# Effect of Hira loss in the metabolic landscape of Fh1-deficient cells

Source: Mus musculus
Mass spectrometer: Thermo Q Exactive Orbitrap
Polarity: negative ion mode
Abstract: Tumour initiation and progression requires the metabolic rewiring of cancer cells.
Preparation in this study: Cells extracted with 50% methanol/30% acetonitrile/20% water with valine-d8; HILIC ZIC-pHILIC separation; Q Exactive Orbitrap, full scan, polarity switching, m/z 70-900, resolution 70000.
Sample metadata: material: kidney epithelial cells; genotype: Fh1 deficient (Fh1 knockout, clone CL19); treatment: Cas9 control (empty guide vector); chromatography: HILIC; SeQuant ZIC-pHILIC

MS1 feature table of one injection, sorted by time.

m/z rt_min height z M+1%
302.001 9.55 1.2e5 - -
312.973 9.55 1.1e5 - -
406.006 9.55 9.7e4 - -
412.075 9.55 9.0e4 - -
355.099 9.55 7.6e4 - -
229.083 9.57 9.1e4 - -
264.743 9.57 7.9e4 - -
140.920 9.57 7.6e4 - -
311.170 9.57 6.6e4 - -
95.980 9.59 2.3e5 - -
145.014 9.59 2.1e5 - -
96.978 9.59 1.5e5 - -
137.987 9.59 1.0e5 - -
140.011 9.59 9.4e4 - -
334.106 9.61 1.7e5 - -
322.114 9.61 1.4e5 - -
191.057 9.61 6.7e4 - -
397.005 9.63 3.5e5 - -
327.142 9.63 2.8e5 - -
300.132 9.63 2.0e5 - -
325.126 9.63 1.5e5 - -
363.024 9.63 7.4e4 - -
149.046 9.63 6.7e4 - -
139.023 9.65 1.0e5 - -
239.078 9.65 9.7e4 - -
385.147 9.67 4.2e5 - -
125.900 9.67 2.9e5 - -
331.073 9.67 1.8e5 - -
735.290 9.67 1.1e5 - -
229.045 9.67 1.0e5 - -
178.844 9.67 6.9e4 - -
108.046 9.67 6.8e4 - -
692.253 9.69 2.3e5 - -
347.104 9.69 1.2e5 - -
524.202 9.70 4.9e5 1 27
129.039 9.70 4.3e5 - -
145.075 9.70 2.0e5 - -
74.025 9.70 1.3e5 - -
145.016 9.72 6.0e5 - -
98.025 9.72 4.3e5 - -
